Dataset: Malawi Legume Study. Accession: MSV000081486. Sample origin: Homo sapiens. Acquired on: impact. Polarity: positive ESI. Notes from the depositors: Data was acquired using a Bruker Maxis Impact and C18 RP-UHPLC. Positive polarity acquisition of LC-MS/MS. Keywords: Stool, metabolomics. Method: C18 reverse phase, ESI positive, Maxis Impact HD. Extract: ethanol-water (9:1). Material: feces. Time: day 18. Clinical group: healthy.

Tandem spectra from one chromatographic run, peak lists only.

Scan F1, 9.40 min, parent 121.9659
<pre>
Mz 121.9670 Int 100
Mz 83.0528 Int 8
Mz 118.0500 Int 6
</pre>

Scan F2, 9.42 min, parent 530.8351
<pre>
Mz 226.9510 Int 100
Mz 158.9623 Int 28
Mz 90.9750 Int 21
Mz 226.9183 Int 17
Mz 194.9125 Int 9
Mz 132.9852 Int 8
Mz 351.9854 Int 8
Mz 159.0002 Int 7
Mz 200.9566 Int 7
Mz 413.1472 Int 7
Mz 209.9108 Int 6
Mz 120.9859 Int 6
Mz 140.0668 Int 6
Mz 292.1237 Int 6
Mz 209.8938 Int 6
Mz 101.0707 Int 5
Mz 126.1081 Int 5
Mz 185.8901 Int 5
Mz 217.0822 Int 5
Mz 460.8181 Int 5
Mz 310.8181 Int 5
Mz 316.9664 Int 5
</pre>

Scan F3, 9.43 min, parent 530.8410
<pre>
Mz 226.9529 Int 100
Mz 158.9651 Int 16
Mz 227.9551 Int 16
Mz 80.9497 Int 9
Mz 500.9237 Int 8
Mz 279.9906 Int 7
Mz 90.9752 Int 7
Mz 234.0256 Int 7
Mz 328.8880 Int 7
Mz 363.1861 Int 7
Mz 187.0625 Int 7
Mz 255.0506 Int 7
Mz 201.0537 Int 6
Mz 326.9352 Int 6
Mz 359.1514 Int 6
Mz 309.8469 Int 6
Mz 330.1741 Int 6
Mz 391.7703 Int 6
Mz 94.9406 Int 5
Mz 529.3000 Int 5
Mz 132.9910 Int 5
Mz 189.0128 Int 5
</pre>

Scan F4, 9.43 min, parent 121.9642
<pre>
Mz 121.9660 Int 100
Mz 80.0481 Int 9
</pre>

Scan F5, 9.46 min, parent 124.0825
<pre>
Mz 124.0863 Int 100
Mz 83.0610 Int 2
Mz 84.0563 Int 1
Mz 96.0557 Int 1
</pre>

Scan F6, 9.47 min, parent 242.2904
<pre>
Mz 226.0781 Int 100
Mz 120.0671 Int 86
Mz 115.1179 Int 74
Mz 131.0743 Int 66
Mz 159.0963 Int 66
Mz 141.0337 Int 63
Mz 226.2177 Int 63
Mz 143.1480 Int 60
Mz 90.9764 Int 57
Mz 184.1079 Int 57
Mz 220.8703 Int 54
Mz 175.0331 Int 49
</pre>

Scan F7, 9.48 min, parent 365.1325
<pre>
Mz 158.9694 Int 100
Mz 226.9520 Int 77
Mz 90.9763 Int 75
Mz 80.9479 Int 45
Mz 363.1550 Int 31
Mz 363.1837 Int 28
Mz 363.2067 Int 27
Mz 334.1745 Int 26
Mz 162.9987 Int 25
Mz 302.9673 Int 25
Mz 202.9034 Int 24
Mz 303.2145 Int 23
Mz 227.9485 Int 22
Mz 247.0020 Int 22
Mz 311.1508 Int 22
Mz 121.0264 Int 19
Mz 307.1484 Int 19
Mz 362.9501 Int 19
Mz 192.1067 Int 18
Mz 251.0964 Int 18
Mz 340.9683 Int 18
Mz 295.9023 Int 17
</pre>

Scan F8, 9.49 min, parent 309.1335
<pre>
Mz 309.1308 Int 100
Mz 129.0543 Int 9
Mz 123.0815 Int 9
Mz 249.1034 Int 8
Mz 158.0428 Int 8
Mz 307.1905 Int 6
Mz 192.9662 Int 5
Mz 238.9756 Int 5
</pre>

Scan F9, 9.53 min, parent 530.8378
<pre>
Mz 226.9517 Int 100
Mz 158.9650 Int 20
Mz 90.9770 Int 14
Mz 200.9515 Int 8
Mz 190.9017 Int 8
Mz 226.9032 Int 7
Mz 372.0572 Int 7
Mz 529.2671 Int 6
Mz 188.0390 Int 6
Mz 332.9456 Int 6
Mz 125.0243 Int 5
Mz 302.8626 Int 5
Mz 394.9244 Int 5
Mz 362.9301 Int 5
Mz 490.9926 Int 5
Mz 216.9223 Int 5
Mz 258.9617 Int 5
Mz 270.9841 Int 5
Mz 297.0032 Int 5
Mz 527.2553 Int 5
Mz 190.8711 Int 4
Mz 326.9090 Int 4
</pre>

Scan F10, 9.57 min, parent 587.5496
<pre>
Mz 587.5520 Int 100
Mz 226.9524 Int 12
Mz 352.9013 Int 12
Mz 216.9200 Int 6
Mz 248.8541 Int 6
Mz 132.9831 Int 6
Mz 218.9190 Int 5
Mz 276.9666 Int 5
Mz 326.8759 Int 5
Mz 195.9759 Int 5
Mz 461.0517 Int 5
Mz 288.9968 Int 4
Mz 346.2311 Int 4
Mz 450.9920 Int 4
Mz 402.0176 Int 4
Mz 421.8920 Int 4
Mz 493.7184 Int 4
Mz 585.7577 Int 4
Mz 213.9419 Int 4
Mz 325.1513 Int 4
Mz 583.8694 Int 4
Mz 244.1121 Int 4
</pre>

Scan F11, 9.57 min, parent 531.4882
<pre>
Mz 226.9521 Int 100
Mz 531.4861 Int 83
Mz 158.9643 Int 25
Mz 227.9566 Int 9
Mz 226.8891 Int 8
Mz 90.9748 Int 6
Mz 298.9698 Int 6
Mz 284.7917 Int 5
Mz 159.9682 Int 5
Mz 463.8489 Int 4
Mz 190.9005 Int 4
Mz 529.3740 Int 4
Mz 234.9048 Int 4
Mz 475.0443 Int 4
Mz 416.9607 Int 3
Mz 315.9638 Int 3
Mz 345.1628 Int 3
Mz 231.0659 Int 3
Mz 133.9786 Int 3
Mz 294.9496 Int 3
Mz 196.8674 Int 3
Mz 418.8240 Int 3
</pre>

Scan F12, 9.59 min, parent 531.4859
<pre>
Mz 531.4856 Int 100
Mz 226.9519 Int 42
Mz 158.9635 Int 5
Mz 90.9742 Int 5
Mz 227.9567 Int 4
Mz 362.9254 Int 4
Mz 190.0185 Int 3
Mz 406.8573 Int 2
Mz 348.9720 Int 2
Mz 464.7532 Int 2
Mz 295.0908 Int 1
Mz 190.9052 Int 1
Mz 487.3821 Int 1
Mz 195.0981 Int 1
Mz 448.9812 Int 1
Mz 464.9717 Int 1
Mz 193.0521 Int 1
Mz 366.9792 Int 1
Mz 498.4033 Int 1
Mz 156.9500 Int 1
Mz 199.8705 Int 1
Mz 255.0549 Int 1
</pre>

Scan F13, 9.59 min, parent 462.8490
<pre>
Mz 158.9661 Int 100
Mz 226.9512 Int 87
Mz 90.9754 Int 50
Mz 191.0185 Int 14
Mz 176.9711 Int 12
Mz 326.8764 Int 12
Mz 461.3186 Int 12
Mz 461.2123 Int 11
Mz 193.1978 Int 10
Mz 216.9277 Int 10
Mz 420.9976 Int 10
Mz 179.0344 Int 9
Mz 461.2958 Int 9
Mz 159.0138 Int 8
Mz 218.9001 Int 8
Mz 299.8997 Int 8
Mz 257.0016 Int 7
Mz 254.9530 Int 7
Mz 144.0488 Int 7
Mz 150.9256 Int 7
Mz 190.9015 Int 7
Mz 396.9844 Int 7
</pre>

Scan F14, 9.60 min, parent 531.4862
<pre>
Mz 531.4868 Int 100
Mz 226.9516 Int 57
Mz 90.9763 Int 16
Mz 158.9656 Int 14
Mz 227.9594 Int 4
Mz 362.9308 Int 3
Mz 200.9588 Int 2
Mz 529.3768 Int 2
Mz 366.9417 Int 2
Mz 460.9949 Int 2
Mz 340.8199 Int 2
Mz 394.8963 Int 2
Mz 228.9554 Int 2
Mz 159.9729 Int 2
Mz 294.9414 Int 2
Mz 318.8472 Int 2
Mz 82.9428 Int 2
Mz 377.2859 Int 1
Mz 385.3828 Int 1
Mz 292.9247 Int 1
Mz 446.9976 Int 1
Mz 232.9708 Int 1
</pre>

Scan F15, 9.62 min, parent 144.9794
<pre>
Mz 121.9656 Int 100
Mz 144.9816 Int 25
Mz 131.9634 Int 13
Mz 123.9635 Int 7
</pre>

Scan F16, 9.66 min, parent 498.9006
<pre>
Mz 226.9512 Int 100
Mz 158.9654 Int 37
Mz 90.9766 Int 27
Mz 362.9406 Int 14
Mz 162.9996 Int 13
Mz 388.8561 Int 12
Mz 85.1015 Int 12
Mz 218.9211 Int 11
Mz 496.8461 Int 10
Mz 365.1684 Int 10
Mz 496.3661 Int 10
Mz 292.1873 Int 10
Mz 430.9161 Int 10
Mz 320.8646 Int 9
Mz 148.0115 Int 8
Mz 184.8789 Int 8
Mz 497.3074 Int 8
Mz 113.0571 Int 8
Mz 128.9568 Int 8
Mz 228.9532 Int 8
Mz 186.9617 Int 7
Mz 311.9972 Int 7
</pre>

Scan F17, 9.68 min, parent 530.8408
<pre>
Mz 226.9509 Int 100
Mz 90.9783 Int 16
Mz 362.9219 Int 12
Mz 158.9666 Int 11
Mz 135.0024 Int 6
Mz 196.8631 Int 6
Mz 528.0263 Int 5
Mz 159.9648 Int 5
Mz 270.9193 Int 5
Mz 272.0980 Int 4
Mz 226.9086 Int 4
Mz 460.9913 Int 4
Mz 91.9778 Int 4
Mz 237.1143 Int 4
Mz 152.9663 Int 4
Mz 358.9528 Int 4
Mz 523.2048 Int 4
Mz 296.9789 Int 4
Mz 304.9920 Int 3
Mz 357.8697 Int 3
Mz 395.9442 Int 3
Mz 471.3353 Int 3
</pre>

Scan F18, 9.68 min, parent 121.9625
<pre>
Mz 121.9657 Int 100
Mz 122.0692 Int 18
Mz 122.0984 Int 9
</pre>

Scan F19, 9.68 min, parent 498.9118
<pre>
Mz 226.9518 Int 100
Mz 158.9646 Int 65
Mz 362.9258 Int 46
Mz 90.9749 Int 32
Mz 294.9399 Int 29
Mz 301.9003 Int 16
Mz 226.9254 Int 13
Mz 218.9221 Int 12
Mz 496.5114 Int 11
Mz 481.6595 Int 10
Mz 363.1255 Int 10
Mz 298.9766 Int 9
Mz 137.0539 Int 8
Mz 284.8217 Int 8
Mz 309.9869 Int 8
Mz 357.9383 Int 8
Mz 430.8513 Int 8
Mz 454.9893 Int 8
Mz 190.8992 Int 7
Mz 272.2677 Int 7
Mz 80.9478 Int 7
Mz 92.9803 Int 7
</pre>

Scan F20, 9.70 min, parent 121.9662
<pre>
Mz 121.9657 Int 100
Mz 83.0611 Int 8
</pre>

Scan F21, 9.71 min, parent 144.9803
<pre>
Mz 121.9664 Int 100
Mz 144.9808 Int 24
Mz 131.9629 Int 10
Mz 123.9637 Int 5
Mz 122.9710 Int 2
</pre>

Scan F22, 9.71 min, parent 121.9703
<pre>
Mz 121.9668 Int 100
Mz 103.9537 Int 7
</pre>

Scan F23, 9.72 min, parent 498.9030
<pre>
Mz 226.9540 Int 100
Mz 90.9758 Int 52
Mz 158.9650 Int 47
Mz 264.2837 Int 10
Mz 362.9239 Int 9
Mz 489.3243 Int 8
Mz 309.1829 Int 8
Mz 379.9983 Int 8
Mz 315.1775 Int 8
Mz 159.9689 Int 7
Mz 496.0979 Int 7
Mz 132.9725 Int 7
Mz 226.9144 Int 7
Mz 330.8030 Int 7
Mz 216.9354 Int 6
Mz 252.8829 Int 6
Mz 302.8035 Int 6
Mz 404.8750 Int 6
Mz 234.0368 Int 6
Mz 330.0040 Int 6
Mz 379.1768 Int 6
Mz 386.8530 Int 6
</pre>

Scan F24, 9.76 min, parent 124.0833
<pre>
Mz 124.0866 Int 100
Mz 83.0593 Int 1
Mz 84.0469 Int 1
Mz 82.0573 Int 1
Mz 107.0580 Int 1
</pre>

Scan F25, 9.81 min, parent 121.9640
<pre>
Mz 121.9663 Int 100
Mz 79.0524 Int 13
Mz 104.0485 Int 12
</pre>

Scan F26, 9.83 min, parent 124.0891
<pre>
Mz 124.0862 Int 100
Mz 123.0902 Int 11
Mz 123.9634 Int 7
Mz 124.0389 Int 1
Mz 124.1325 Int 1
</pre>

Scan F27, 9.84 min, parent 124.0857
<pre>
Mz 124.0864 Int 100
Mz 83.0541 Int 1
Mz 84.0579 Int 1
</pre>

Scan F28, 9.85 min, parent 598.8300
<pre>
Mz 226.9503 Int 100
Mz 362.9275 Int 71
Mz 158.9643 Int 65
Mz 294.9380 Int 34
Mz 90.9775 Int 27
Mz 588.6968 Int 14
Mz 596.6028 Int 11
Mz 336.9304 Int 11
Mz 596.8278 Int 11
Mz 292.0497 Int 11
Mz 363.9291 Int 10
Mz 430.9258 Int 10
Mz 552.8779 Int 10
Mz 169.9954 Int 10
Mz 532.9966 Int 10
Mz 539.0187 Int 10
Mz 227.9570 Int 9
Mz 445.2202 Int 9
Mz 200.9506 Int 8
Mz 233.1132 Int 8
Mz 302.8270 Int 8
Mz 555.9308 Int 8
</pre>

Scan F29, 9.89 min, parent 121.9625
<pre>
Mz 121.9647 Int 100
Mz 100.5092 Int 7
</pre>

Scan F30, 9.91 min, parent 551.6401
<pre>
Mz 551.6345 Int 100
Mz 298.3485 Int 20
Mz 299.3534 Int 6
Mz 216.9191 Int 3
Mz 549.5607 Int 3
Mz 549.7800 Int 3
Mz 90.9751 Int 2
Mz 282.8958 Int 2
Mz 212.9696 Int 2
Mz 331.2222 Int 2
Mz 218.8999 Int 2
Mz 226.9536 Int 2
Mz 349.2894 Int 2
Mz 80.9461 Int 2
Mz 311.9292 Int 2
Mz 210.8170 Int 2
Mz 241.0798 Int 2
Mz 316.9606 Int 2
Mz 406.9805 Int 2
Mz 415.9790 Int 2
Mz 423.0724 Int 2
Mz 504.9420 Int 2
</pre>

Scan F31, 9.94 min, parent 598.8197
<pre>
Mz 226.9523 Int 100
Mz 90.9765 Int 39
Mz 362.9376 Int 19
Mz 158.9656 Int 16
Mz 294.9398 Int 16
Mz 596.3863 Int 16
Mz 339.2954 Int 15
Mz 430.9109 Int 14
Mz 226.9222 Int 9
Mz 463.1273 Int 8
Mz 595.3459 Int 7
Mz 480.7392 Int 7
Mz 542.9868 Int 7
Mz 430.9962 Int 7
Mz 200.9532 Int 6
Mz 243.9462 Int 6
Mz 148.0070 Int 6
Mz 158.9221 Int 6
Mz 329.1568 Int 6
Mz 351.1875 Int 6
Mz 458.7736 Int 6
Mz 261.0746 Int 5
</pre>

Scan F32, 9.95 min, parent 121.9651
<pre>
Mz 121.9655 Int 100
Mz 122.0986 Int 31
Mz 121.9428 Int 5
Mz 121.0731 Int 5
Mz 122.0724 Int 5
</pre>

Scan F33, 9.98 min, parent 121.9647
<pre>
Mz 121.9655 Int 100
Mz 122.0702 Int 14
Mz 122.0931 Int 12
Mz 121.9449 Int 5
</pre>

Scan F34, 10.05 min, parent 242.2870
<pre>
Mz 242.2842 Int 100
Mz 107.9691 Int 12
Mz 90.9758 Int 6
Mz 162.9128 Int 5
Mz 179.9740 Int 4
Mz 85.1007 Int 4
Mz 165.1317 Int 4
Mz 130.0893 Int 4
Mz 211.1202 Int 3
</pre>

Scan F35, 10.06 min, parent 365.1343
<pre>
Mz 90.9754 Int 100
Mz 226.9516 Int 90
Mz 158.9643 Int 74
Mz 365.1356 Int 60
Mz 162.9957 Int 9
Mz 243.0969 Int 8
Mz 159.9696 Int 7
Mz 363.1526 Int 6
Mz 227.9771 Int 5
Mz 176.9766 Int 5
Mz 223.0917 Int 5
Mz 198.9952 Int 5
Mz 320.8727 Int 5
Mz 227.9548 Int 5
Mz 181.0862 Int 4
Mz 230.9915 Int 4
Mz 184.8896 Int 4
Mz 158.9307 Int 4
Mz 320.0555 Int 4
Mz 363.1940 Int 3
Mz 105.0357 Int 3
Mz 228.9677 Int 3
</pre>

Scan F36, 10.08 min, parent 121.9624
<pre>
Mz 121.9657 Int 100
Mz 80.9381 Int 8
</pre>

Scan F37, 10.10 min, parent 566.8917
<pre>
Mz 226.9518 Int 100
Mz 158.9646 Int 66
Mz 430.9077 Int 41
Mz 362.9271 Int 29
Mz 90.9762 Int 24
Mz 294.9426 Int 19
Mz 227.9543 Int 11
Mz 564.6044 Int 9
Mz 229.0062 Int 7
Mz 520.8172 Int 7
Mz 200.9557 Int 7
Mz 230.9840 Int 7
Mz 312.3268 Int 7
Mz 389.2497 Int 7
Mz 362.8313 Int 6
Mz 174.9375 Int 6
Mz 226.8513 Int 6
Mz 204.0687 Int 6
Mz 187.0000 Int 6
Mz 260.9746 Int 6
Mz 226.8819 Int 5
Mz 265.1064 Int 5
</pre>

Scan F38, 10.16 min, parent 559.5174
<pre>
Mz 559.5162 Int 100
Mz 226.9523 Int 35
Mz 90.9755 Int 33
Mz 158.9628 Int 20
Mz 352.8960 Int 16
Mz 326.8834 Int 13
Mz 80.9456 Int 11
Mz 216.9189 Int 11
Mz 420.8800 Int 9
Mz 422.8800 Int 9
Mz 557.4951 Int 8
Mz 227.9663 Int 8
Mz 354.9033 Int 8
Mz 342.9402 Int 7
Mz 355.9094 Int 7
Mz 295.8990 Int 7
Mz 298.0402 Int 7
Mz 195.9815 Int 6
Mz 304.9717 Int 6
Mz 294.9640 Int 6
Mz 309.0690 Int 6
Mz 557.4029 Int 6
</pre>

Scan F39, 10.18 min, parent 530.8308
<pre>
Mz 226.9521 Int 100
Mz 158.9651 Int 35
Mz 90.9755 Int 21
Mz 227.9565 Int 7
Mz 270.9781 Int 6
Mz 162.9941 Int 5
Mz 294.9418 Int 5
Mz 326.9079 Int 4
Mz 259.0930 Int 4
Mz 362.9211 Int 4
Mz 226.8964 Int 4
Mz 510.9899 Int 4
Mz 167.0201 Int 4
Mz 195.9743 Int 4
Mz 181.0872 Int 4
Mz 133.9787 Int 3
Mz 174.9773 Int 3
Mz 188.9507 Int 3
Mz 256.9676 Int 3
Mz 370.9674 Int 3
Mz 378.9201 Int 3
Mz 142.9455 Int 3
</pre>

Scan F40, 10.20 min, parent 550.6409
<pre>
Mz 298.3451 Int 100
Mz 299.3503 Int 17
Mz 296.3284 Int 14
Mz 243.9432 Int 12
Mz 135.0021 Int 10
Mz 345.2431 Int 10
Mz 548.3845 Int 10
Mz 216.9187 Int 9
Mz 132.9159 Int 8
Mz 107.9664 Int 7
Mz 158.9624 Int 7
Mz 258.9527 Int 7
Mz 381.3263 Int 7
Mz 90.9762 Int 6
Mz 179.0332 Int 6
Mz 192.1523 Int 6
Mz 548.7919 Int 6
Mz 140.0758 Int 6
Mz 170.0312 Int 6
Mz 302.0110 Int 6
Mz 484.8323 Int 6
Mz 186.9913 Int 6
</pre>

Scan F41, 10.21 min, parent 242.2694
<pre>
Mz 85.1003 Int 100
Mz 107.9658 Int 64
Mz 134.0710 Int 33
Mz 158.9589 Int 33
Mz 172.9861 Int 29
Mz 90.9778 Int 19
</pre>

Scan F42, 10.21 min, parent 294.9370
<pre>
Mz 158.9640 Int 100
Mz 90.9762 Int 91
Mz 226.9520 Int 62
Mz 293.1481 Int 5
Mz 293.2075 Int 4
Mz 161.0194 Int 3
Mz 227.9524 Int 3
Mz 159.9658 Int 3
Mz 173.0887 Int 3
Mz 108.9858 Int 3
Mz 169.0308 Int 3
Mz 179.0715 Int 3
Mz 248.9832 Int 2
Mz 228.9556 Int 2
Mz 265.9638 Int 2
Mz 160.9686 Int 2
Mz 277.2121 Int 2
Mz 249.1172 Int 2
Mz 282.2782 Int 2
</pre>

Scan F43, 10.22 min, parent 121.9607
<pre>
Mz 82.0645 Int 100
</pre>

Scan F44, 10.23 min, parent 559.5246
<pre>
Mz 559.5177 Int 100
Mz 226.9510 Int 39
Mz 90.9751 Int 20
Mz 158.9596 Int 18
Mz 420.8852 Int 13
Mz 216.9274 Int 11
Mz 391.9933 Int 8
Mz 284.9084 Int 7
Mz 557.3318 Int 7
Mz 352.9079 Int 7
Mz 422.8832 Int 7
Mz 218.0814 Int 6
Mz 218.9209 Int 6
Mz 557.4835 Int 5
Mz 120.9919 Int 5
Mz 285.1313 Int 5
Mz 326.9015 Int 5
Mz 515.3135 Int 5
Mz 556.3912 Int 5
Mz 257.0045 Int 5
Mz 393.0188 Int 5
Mz 220.9477 Int 4
</pre>

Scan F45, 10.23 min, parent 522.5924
<pre>
Mz 522.5964 Int 100
Mz 226.9506 Int 17
Mz 90.9745 Int 16
Mz 216.9241 Int 13
Mz 507.0898 Int 7
Mz 218.0269 Int 7
Mz 454.9892 Int 6
Mz 407.1843 Int 6
Mz 300.9828 Int 6
Mz 361.0882 Int 5
Mz 271.3237 Int 5
Mz 342.0241 Int 5
Mz 230.9843 Int 5
Mz 352.8979 Int 5
Mz 287.0118 Int 4
Mz 288.9475 Int 4
Mz 170.0446 Int 4
Mz 321.1368 Int 4
Mz 342.9575 Int 4
Mz 184.8851 Int 4
Mz 253.0069 Int 4
Mz 283.2632 Int 4
</pre>

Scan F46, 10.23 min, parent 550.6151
<pre>
Mz 298.3471 Int 100
Mz 299.3492 Int 19
Mz 226.9504 Int 14
Mz 216.9235 Int 11
Mz 268.9992 Int 10
Mz 149.1795 Int 9
Mz 355.9643 Int 9
Mz 446.7630 Int 8
Mz 312.9861 Int 8
Mz 548.6329 Int 8
Mz 352.4063 Int 8
Mz 512.9633 Int 7
Mz 528.8333 Int 7
Mz 197.0430 Int 7
Mz 228.1204 Int 7
Mz 343.2236 Int 7
Mz 349.2153 Int 7
Mz 380.9092 Int 7
Mz 482.9667 Int 7
Mz 107.9672 Int 6
Mz 300.3506 Int 6
Mz 363.8530 Int 6
</pre>

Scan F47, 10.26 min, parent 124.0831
<pre>
Mz 124.0864 Int 100
Mz 83.9306 Int 1
</pre>

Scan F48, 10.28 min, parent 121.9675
<pre>
Mz 121.9650 Int 100
Mz 122.0937 Int 9
Mz 122.0701 Int 8
Mz 121.2230 Int 4
</pre>

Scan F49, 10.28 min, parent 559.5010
<pre>
Mz 226.9523 Int 100
Mz 90.9759 Int 55
Mz 158.9671 Int 39
Mz 216.9229 Int 37
Mz 200.9542 Int 31
Mz 348.1206 Int 19
Mz 420.8775 Int 19
Mz 557.2906 Int 19
Mz 190.9182 Int 18
Mz 235.0536 Int 18
Mz 311.2997 Int 16
Mz 544.2278 Int 16
Mz 273.9531 Int 15
Mz 420.7793 Int 15
Mz 422.8864 Int 15
Mz 490.9623 Int 15
Mz 95.8872 Int 15
Mz 284.2699 Int 15
Mz 356.3499 Int 15
Mz 325.1621 Int 14
Mz 359.2163 Int 14
Mz 216.1036 Int 14
</pre>

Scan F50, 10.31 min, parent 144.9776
<pre>
Mz 121.9656 Int 100
Mz 131.9616 Int 14
Mz 123.9636 Int 2
</pre>

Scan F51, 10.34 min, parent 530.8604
<pre>
Mz 226.9514 Int 100
Mz 158.9652 Int 24
Mz 90.9753 Int 21
Mz 227.9545 Int 9
Mz 256.9649 Int 6
Mz 362.9214 Int 5
Mz 396.9028 Int 4
Mz 258.8903 Int 4
Mz 261.0135 Int 3
Mz 179.0526 Int 3
Mz 326.9030 Int 3
Mz 266.1427 Int 3
Mz 260.9283 Int 3
Mz 174.9965 Int 3
Mz 464.9915 Int 3
Mz 465.2071 Int 3
Mz 105.0697 Int 3
Mz 324.8908 Int 2
Mz 494.2708 Int 2
Mz 156.9867 Int 2
Mz 160.9630 Int 2
Mz 252.2625 Int 2
</pre>

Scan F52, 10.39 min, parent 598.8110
<pre>
Mz 226.9520 Int 100
Mz 158.9651 Int 54
Mz 294.9383 Int 22
Mz 362.9208 Int 22
Mz 430.9177 Int 13
Mz 235.9647 Int 12
Mz 191.0125 Int 10
Mz 394.8765 Int 9
Mz 298.9688 Int 9
Mz 460.8756 Int 9
Mz 533.0110 Int 8
Mz 596.3848 Int 7
Mz 363.2512 Int 7
Mz 551.9615 Int 7
Mz 324.9035 Int 6
Mz 226.9148 Int 6
Mz 299.3032 Int 6
Mz 368.9591 Int 6
Mz 487.2405 Int 6
Mz 392.9771 Int 6
Mz 190.9730 Int 5
Mz 538.5493 Int 5
</pre>

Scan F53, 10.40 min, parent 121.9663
<pre>
Mz 121.9650 Int 100
Mz 122.0949 Int 9
Mz 121.0736 Int 5
</pre>

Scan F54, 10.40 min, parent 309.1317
<pre>
Mz 309.1319 Int 100
Mz 175.9616 Int 11
Mz 226.9400 Int 10
Mz 107.0716 Int 9
Mz 148.0859 Int 8
Mz 307.1857 Int 8
Mz 280.0987 Int 7
Mz 307.0978 Int 6
Mz 236.9835 Int 6
Mz 171.0243 Int 5
</pre>

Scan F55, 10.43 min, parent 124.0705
<pre>
Mz 83.0601 Int 100
Mz 107.0637 Int 86
</pre>

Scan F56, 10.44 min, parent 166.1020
<pre>
Mz 124.0862 Int 100
Mz 125.0825 Int 20
Mz 122.0861 Int 14
Mz 148.0847 Int 14
</pre>

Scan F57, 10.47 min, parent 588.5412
<pre>
Mz 588.5485 Int 100
Mz 216.9194 Int 25
Mz 90.9767 Int 18
Mz 226.9524 Int 15
Mz 80.9462 Int 13
Mz 420.8873 Int 11
Mz 565.3897 Int 9
Mz 264.9950 Int 8
Mz 454.1623 Int 8
Mz 530.9003 Int 8
Mz 585.5341 Int 8
Mz 286.9019 Int 8
Mz 317.0285 Int 7
Mz 469.3130 Int 7
Mz 504.9901 Int 7
Mz 524.8289 Int 7
Mz 315.0295 Int 7
Mz 482.9725 Int 7
Mz 87.9774 Int 7
Mz 460.3602 Int 7
Mz 201.0961 Int 6
Mz 244.9969 Int 6
</pre>

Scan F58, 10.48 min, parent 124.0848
<pre>
Mz 124.0867 Int 100
Mz 83.0593 Int 2
Mz 107.0595 Int 1
</pre>

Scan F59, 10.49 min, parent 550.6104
<pre>
Mz 298.3472 Int 100
Mz 299.3616 Int 17
Mz 297.3311 Int 14
Mz 296.3299 Int 13
Mz 548.3829 Int 13
Mz 114.9515 Int 9
Mz 255.9902 Int 9
Mz 353.0993 Int 9
Mz 409.8865 Int 9
Mz 482.2187 Int 8
Mz 507.0028 Int 8
Mz 226.9493 Int 8
Mz 242.9290 Int 8
Mz 485.1545 Int 8
Mz 213.1048 Int 7
Mz 422.8017 Int 7
Mz 504.6032 Int 7
Mz 523.2136 Int 7
Mz 548.5240 Int 7
Mz 346.9567 Int 7
Mz 196.9494 Int 6
Mz 216.9254 Int 6
</pre>
